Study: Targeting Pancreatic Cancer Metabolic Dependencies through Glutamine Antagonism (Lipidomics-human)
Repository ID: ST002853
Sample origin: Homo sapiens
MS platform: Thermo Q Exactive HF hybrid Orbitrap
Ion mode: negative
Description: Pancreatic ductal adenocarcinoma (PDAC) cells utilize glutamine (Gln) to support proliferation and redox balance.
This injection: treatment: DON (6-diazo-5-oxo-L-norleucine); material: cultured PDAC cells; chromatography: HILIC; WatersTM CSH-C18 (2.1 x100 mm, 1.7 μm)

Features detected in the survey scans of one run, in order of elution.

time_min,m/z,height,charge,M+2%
13.76,94.9913,4.8e4,-,-
13.76,121.5204,2.0e4,-,-
13.76,91.0054,1.9e4,-,-
13.79,96.9259,4.2e4,-,-
13.79,373.0990,3.6e4,1,-
13.79,137.9525,2.3e4,-,-
13.81,121.4757,2.1e4,-,-
13.83,94.9965,5.1e4,-,-
13.86,121.4778,2.0e4,-,-
13.86,121.5211,2.0e4,-,-
13.88,259.0216,5.4e4,-,-
13.88,76.9810,2.0e4,-,-
13.90,132.9829,2.3e4,-,-
13.90,121.4761,2.0e4,-,-
13.97,154.0614,2.7e4,-,-
13.99,90.9861,6.3e4,-,-
13.99,96.9682,5.9e4,-,-
13.99,112.9844,3.3e4,-,-
13.99,140.9641,3.2e4,-,-
13.99,121.4745,1.9e4,-,-
14.02,222.9140,4.5e4,-,-
14.02,121.5196,2.1e4,-,-
14.04,190.9179,7.2e4,-,-
14.04,256.8896,4.9e4,-,-
14.04,222.9290,3.7e4,-,-
14.06,188.9535,3.3e4,-,-
14.06,121.4751,2.1e4,-,-
14.08,118.9322,2.7e4,-,-
14.08,121.5203,2.1e4,-,-
14.13,114.9365,8.1e4,-,-
14.13,96.9682,6.1e4,-,-
14.13,78.9579,4.4e4,-,-
14.15,94.9914,3.9e4,-,-
14.15,90.9853,3.1e4,-,-
14.18,121.5184,2.1e4,-,-
14.20,121.4732,2.0e4,-,-
14.27,125.8987,5.6e4,-,-
14.29,179.0557,2.0e4,-,-
14.32,133.0129,8.0e4,-,-
14.36,114.9365,7.7e4,-,-
14.39,90.9861,6.5e4,-,-
14.41,188.9539,2.1e4,-,-
14.41,100.9845,2.1e4,-,-
14.43,90.9547,6.4e4,-,-
14.43,673.0560,2.1e4,1,70
14.46,90.9543,6.4e4,-,-
14.48,94.9914,5.9e4,-,-
14.48,96.9260,3.3e4,-,-
14.48,112.0504,2.9e4,-,-
14.53,90.9857,7.1e4,-,-
14.53,94.9960,5.4e4,-,-
14.53,125.8987,4.4e4,-,-
14.55,96.9679,6.4e4,-,-
14.55,154.9465,4.6e4,-,-
14.55,121.4744,2.2e4,-,-
14.57,94.9632,8.2e4,-,-
14.57,90.9549,6.0e4,-,-
14.57,261.0720,2.6e4,-,-
14.57,247.0562,2.4e4,-,-
14.62,125.8985,4.6e4,-,-
14.64,114.9364,7.3e4,-,-
14.66,96.9760,1.2e5,-,-
14.66,121.5190,2.3e4,-,-
14.69,90.9856,6.8e4,-,-
14.69,96.9259,3.3e4,-,-
14.69,292.8563,2.0e4,-,-
14.71,77.7470,2.0e4,-,-
14.74,88.9867,3.5e4,-,-
14.74,190.9174,3.0e4,-,-
14.76,272.8822,6.3e4,-,-
14.76,79.9561,5.3e4,-,-
14.78,121.4754,4.1e4,-,-
14.80,121.5200,4.3e4,-,-
14.80,210.9070,4.0e4,-,-
14.80,121.4976,2.9e4,-,-
14.80,98.9720,2.5e4,-,-
14.80,121.4536,2.1e4,-,-
14.80,77.7810,2.1e4,-,-
14.80,143.9149,2.0e4,-,-
14.83,97.9579,1.3e5,-,-
14.83,232.8733,1.3e5,-,-
14.83,254.8552,7.1e4,-,-
14.83,314.8629,4.3e4,-,-
14.83,121.5195,4.0e4,-,-
14.83,77.7704,3.6e4,-,-
14.83,125.8985,3.5e4,-,-
14.83,77.7476,3.4e4,-,-
14.83,96.7329,2.8e4,-,-
14.83,288.8306,2.8e4,-,-
14.83,352.8223,2.7e4,-,-
14.83,176.9324,2.6e4,-,-
14.83,97.1855,2.6e4,-,-
14.83,143.9139,2.5e4,-,-
14.83,165.0189,2.4e4,-,-
14.83,272.8530,2.3e4,-,-
14.83,179.8808,2.1e4,-,-
14.83,348.9010,2.0e4,-,-
14.85,138.9690,8.4e4,-,-
14.85,90.9544,7.4e4,-,-
14.85,121.4764,4.6e4,-,-
14.85,114.9366,4.2e4,-,-
14.85,176.9316,3.6e4,-,-
14.85,98.9367,3.4e4,-,-
14.85,259.8380,3.3e4,-,-
14.85,121.4990,3.0e4,-,-
14.85,368.7869,2.4e4,-,-
14.85,450.7891,2.4e4,-,-
14.85,485.9948,2.3e4,-,-
14.85,121.4545,2.3e4,-,-
14.85,236.8826,2.3e4,-,-
14.85,99.9242,2.3e4,-,-
14.85,77.7815,2.2e4,-,-
14.85,91.0050,2.1e4,-,-
14.85,137.9391,1.9e4,-,-
14.87,94.9626,7.2e4,-,-
14.87,138.9697,5.1e4,-,-
14.87,121.4751,4.1e4,-,-
14.87,121.5206,4.1e4,-,-
14.87,77.7695,2.6e4,-,-
14.87,77.7470,2.4e4,-,-
14.87,485.9844,2.4e4,-,-
14.87,77.7358,2.3e4,-,-
14.87,270.9238,2.2e4,-,-
14.87,238.8774,2.2e4,-,-
14.87,254.9101,2.0e4,-,-
14.87,336.8571,2.0e4,-,-
14.87,272.8537,2.0e4,-,-
14.87,121.5420,2.0e4,-,-
14.89,253.9129,2.9e4,-,-
14.89,176.8824,1.9e4,-,-
14.89,100.9845,1.9e4,-,-
14.91,111.0075,9.4e4,-,-
14.91,226.8846,5.0e4,-,-
14.91,195.9050,4.4e4,-,-
14.94,77.7698,2.1e4,-,-
14.96,166.0535,5.6e4,1,-
14.96,290.9666,4.8e4,-,-
14.98,192.9096,6.3e4,-,-
15.00,107.9329,3.4e4,-,-
15.05,114.9365,7.3e4,-,-
15.05,94.9915,6.0e4,-,-
15.07,112.9841,3.0e4,-,-
15.10,90.9860,7.3e4,-,-
15.10,121.4774,2.0e4,-,-
15.10,91.0366,1.9e4,-,-
15.12,94.9963,5.4e4,-,-
15.12,90.9541,4.9e4,-,-
15.12,111.0077,2.1e4,-,-
15.14,121.5216,1.9e4,-,-
15.19,94.9965,4.2e4,-,-
15.21,114.9365,7.4e4,-,-
15.23,90.9545,7.5e4,-,-
15.23,125.8986,3.8e4,-,-
15.23,91.0050,2.0e4,-,-
15.26,121.4780,2.2e4,-,-
15.28,96.9759,7.0e4,-,-
15.28,77.7718,1.9e4,-,-
15.30,121.5225,2.2e4,-,-
15.33,125.8987,3.9e4,-,-
15.35,112.9842,2.9e4,-,-
15.39,94.9959,5.4e4,-,-
15.39,91.0363,1.9e4,-,-
15.44,114.9365,8.6e4,-,-
15.44,96.9414,1.9e4,-,-
15.46,121.4761,2.0e4,-,-
15.51,125.8986,3.2e4,-,-
15.53,116.0705,3.9e4,-,-
15.53,121.5218,2.0e4,-,-
15.56,154.9462,4.8e4,-,-
15.56,121.4780,2.1e4,-,-
15.58,191.0190,1.3e5,1,-
15.58,94.9963,5.2e4,-,-
15.58,117.9274,2.8e4,-,-
15.58,150.9374,2.2e4,-,-
15.65,422.0861,4.6e4,1,-
15.65,112.0505,2.9e4,-,-
15.65,132.9835,1.9e4,-,-
15.67,121.5215,2.1e4,-,-
15.72,121.5226,2.1e4,-,-
15.74,152.9164,2.9e4,-,-
15.77,232.8949,2.7e4,-,-
15.77,121.4761,2.0e4,-,-
15.77,137.9531,2.0e4,-,-
15.79,90.9544,7.6e4,-,-
15.79,90.9855,6.5e4,-,-
15.79,121.5198,2.2e4,-,-
15.88,204.9310,1.9e4,-,-
15.90,90.9859,7.6e4,-,-
15.90,125.8987,3.0e4,-,-
15.93,94.9959,5.2e4,-,-
15.93,91.0363,2.0e4,-,-
16.02,90.9862,6.9e4,-,-
16.02,94.9965,4.7e4,-,-
16.04,119.9421,2.9e4,-,-
16.04,112.0503,2.7e4,-,-
16.04,91.0053,2.1e4,-,-
16.07,117.9274,2.8e4,-,-
16.07,121.5217,2.1e4,-,-
16.11,90.9545,7.6e4,-,-
16.11,125.8986,2.7e4,-,-
16.14,78.9578,9.4e4,-,-
16.14,94.9914,7.9e4,-,-
16.14,154.9463,4.0e4,-,-
16.14,121.4794,2.1e4,-,-
16.14,111.0185,2.1e4,-,-
16.16,121.5222,2.0e4,-,-
16.25,154.9463,4.4e4,-,-
16.27,121.5180,2.0e4,-,-
16.32,114.9365,8.3e4,-,-
16.32,121.4765,2.0e4,-,-
16.34,125.8986,3.2e4,-,-
16.37,90.9861,7.5e4,-,-
16.37,96.9760,5.5e4,-,-
16.37,150.9366,2.5e4,-,-
16.39,114.9365,8.7e4,-,-
16.43,90.9856,7.2e4,-,-
16.43,112.0505,2.2e4,-,-
16.50,90.9545,7.5e4,-,-
16.50,121.4769,1.9e4,-,-
16.53,154.9464,4.7e4,-,-
16.55,117.9274,2.8e4,-,-
16.55,121.5194,2.0e4,-,-
16.62,121.5183,2.1e4,-,-
16.64,118.9322,3.0e4,-,-
16.64,121.4740,2.1e4,-,-
16.69,114.9365,8.6e4,-,-
16.71,121.5187,2.0e4,-,-
16.73,94.9631,9.1e4,-,-
16.73,154.9462,4.1e4,-,-
16.78,112.9843,2.3e4,-,-
16.80,90.9547,7.5e4,-,-
16.80,152.9170,2.4e4,-,-
16.80,132.9830,2.3e4,-,-
16.80,137.9532,2.2e4,-,-
16.87,125.8987,2.8e4,-,-
16.90,90.9857,7.9e4,-,-
16.90,94.9963,5.0e4,-,-
16.92,121.5189,2.1e4,-,-
16.92,121.4745,1.9e4,-,-
16.94,119.9420,2.2e4,-,-
16.97,125.8986,2.9e4,-,-
16.97,241.8949,2.2e4,-,-
16.97,211.9169,2.0e4,-,-
16.99,121.5167,1.9e4,-,-
17.03,117.9274,3.7e4,-,-
17.06,94.9963,4.9e4,-,-
17.08,114.9365,8.2e4,-,-
17.08,90.9544,7.6e4,-,-
17.10,240.0505,6.6e4,1,-
17.13,216.0504,2.0e4,-,-
17.15,121.4736,2.0e4,-,-
17.17,241.8940,2.2e4,-,-
17.20,154.9462,4.5e4,-,-
17.20,116.0705,2.4e4,-,-
17.24,125.8989,2.8e4,-,-
17.24,112.0505,2.4e4,-,-
17.29,90.9547,7.5e4,-,-
17.31,121.4735,2.0e4,-,-
17.34,90.9858,7.9e4,-,-
17.34,249.8830,2.7e4,-,-
17.34,121.5176,2.2e4,-,-
17.36,121.4715,2.0e4,-,-
17.41,114.9365,7.5e4,-,-
17.43,78.9579,9.6e4,-,-
17.43,90.9542,6.7e4,-,-
17.43,112.9845,2.4e4,-,-
17.45,112.9844,2.3e4,-,-
17.45,121.5192,2.1e4,-,-
17.50,125.8987,3.1e4,-,-
17.50,121.5202,2.2e4,-,-
17.54,121.5190,2.0e4,-,-
17.59,121.4768,2.0e4,-,-
17.61,238.9066,3.4e4,-,-
17.61,93.0175,2.0e4,-,-
17.68,166.0534,1.1e5,-,-
17.68,121.4751,1.9e4,-,-
17.71,94.9631,8.8e4,-,-
17.71,94.9961,5.0e4,-,-
17.71,131.0812,3.4e4,-,-
17.73,114.9365,9.4e4,-,-
17.73,196.9347,1.9e4,-,-
17.75,118.9323,2.6e4,-,-
17.77,131.0812,3.4e4,-,-
17.77,112.0503,1.9e4,-,-
17.80,114.9365,9.0e4,-,-
17.80,96.9760,4.9e4,-,-
17.82,121.4757,2.0e4,-,-
17.84,91.0053,2.2e4,-,-
17.87,90.9544,7.9e4,-,-
17.87,94.9956,3.7e4,-,-
17.89,121.4733,2.1e4,-,-
17.91,191.0191,4.1e4,-,-
17.93,91.0363,2.0e4,-,-
17.96,90.9859,8.0e4,-,-
17.96,140.9641,2.7e4,-,-
17.96,121.5192,2.2e4,-,-
18.03,188.9054,2.1e4,-,-
18.07,121.4736,2.1e4,-,-
18.14,90.9543,7.6e4,-,-
18.24,90.9546,8.1e4,-,-
18.24,112.0505,1.9e4,-,-
18.30,249.8830,2.9e4,-,-
18.30,214.9327,2.0e4,-,-
18.33,114.9365,9.0e4,-,-
18.33,90.9549,7.6e4,-,-
18.37,90.9860,8.3e4,-,-
18.37,140.9643,3.0e4,-,-
18.37,121.4738,2.1e4,-,-
18.40,77.7686,1.9e4,-,-
18.44,166.0535,1.1e5,-,-
18.44,121.4750,2.1e4,-,-
18.47,96.9760,6.1e4,-,-
18.51,119.9420,2.5e4,-,-
18.51,125.8987,2.2e4,-,-
18.51,121.4736,2.0e4,-,-
18.54,195.9051,3.2e4,-,-
18.56,252.8914,2.0e4,1,-
18.61,190.9180,1.3e5,-,-
18.61,114.9365,9.0e4,-,-
18.61,90.9545,8.1e4,-,-
18.61,211.9169,2.2e4,-,-
18.61,314.8800,2.1e4,-,-
18.63,121.5194,2.2e4,-,-
18.63,91.0052,2.0e4,-,-
18.65,180.9571,2.0e4,-,-
18.68,90.9855,6.9e4,-,-
18.68,154.9466,3.2e4,-,-
18.70,188.9537,5.0e4,-,-
18.70,116.0704,2.1e4,-,-
18.72,121.4754,2.1e4,-,-
18.75,222.9291,6.5e4,-,-
18.75,128.0339,2.2e4,-,-
18.75,121.5207,1.9e4,-,-
18.79,90.9860,7.9e4,-,-
18.79,188.9053,2.3e4,-,-
18.81,90.9549,6.8e4,-,-
18.81,204.9310,2.2e4,-,-
18.81,121.5189,2.0e4,-,-
18.88,90.9855,6.4e4,-,-
18.93,90.9550,5.9e4,-,-
18.95,114.9365,9.3e4,-,-
18.98,121.5190,2.1e4,-,-
19.00,125.8986,2.5e4,-,-
19.00,91.0049,2.0e4,-,-
19.02,180.9577,1.9e4,-,-
19.04,112.9844,2.2e4,-,-
19.16,90.9546,8.1e4,-,-
19.16,195.9053,2.7e4,-,-
19.16,91.0052,2.1e4,-,-
19.23,90.9862,7.6e4,-,-
19.23,112.0504,2.0e4,-,-
19.23,91.0369,1.9e4,-,-
19.25,94.9964,4.8e4,-,-
19.28,90.9857,8.0e4,-,-
19.30,130.0860,7.1e4,-,-
19.30,118.9410,2.5e4,-,-
19.30,121.4731,2.1e4,-,-
19.32,219.0656,2.1e4,-,-
19.32,121.5181,2.0e4,-,-
19.34,154.9463,6.5e4,-,-
19.34,121.4747,2.2e4,-,-
19.37,195.9052,3.1e4,-,-
19.37,125.8988,2.6e4,-,-
19.39,121.4751,2.1e4,-,-
19.42,114.9365,9.6e4,-,-
19.42,90.9544,7.8e4,-,-
19.44,94.9625,4.6e4,-,-
19.46,96.9760,4.5e4,-,-
19.48,90.9859,8.1e4,-,-
19.48,94.9960,5.0e4,-,-
19.48,114.9351,2.5e4,-,-
19.48,121.5191,2.1e4,-,-
19.51,154.9462,5.0e4,-,-
19.53,143.9141,2.0e4,-,-
19.58,121.5226,2.1e4,-,-
19.60,90.9542,6.6e4,-,-
19.60,91.0364,2.1e4,-,-
19.62,114.9366,8.4e4,-,-
19.62,121.5199,2.0e4,-,-
19.64,150.9367,2.3e4,-,-
19.67,94.9631,8.7e4,-,-
19.67,90.9862,6.9e4,-,-
19.67,94.9964,4.2e4,-,-
19.67,121.4736,1.9e4,-,-
19.71,90.9547,7.5e4,-,-
19.71,121.4746,2.0e4,-,-
19.74,140.9649,2.1e4,-,-
19.74,91.0052,2.0e4,-,-
19.78,90.9543,7.5e4,-,-
19.78,94.9959,4.8e4,-,-
19.78,191.0189,2.3e4,-,-
19.78,91.0363,2.0e4,-,-
19.83,90.9857,7.7e4,-,-
19.83,195.9051,2.4e4,-,-
19.85,121.5185,2.0e4,-,-
19.88,125.8988,2.5e4,-,-
19.90,191.0191,2.9e4,-,-
19.92,114.9366,1.0e5,-,-
19.92,132.9828,2.2e4,-,-
19.92,121.5176,2.1e4,-,-
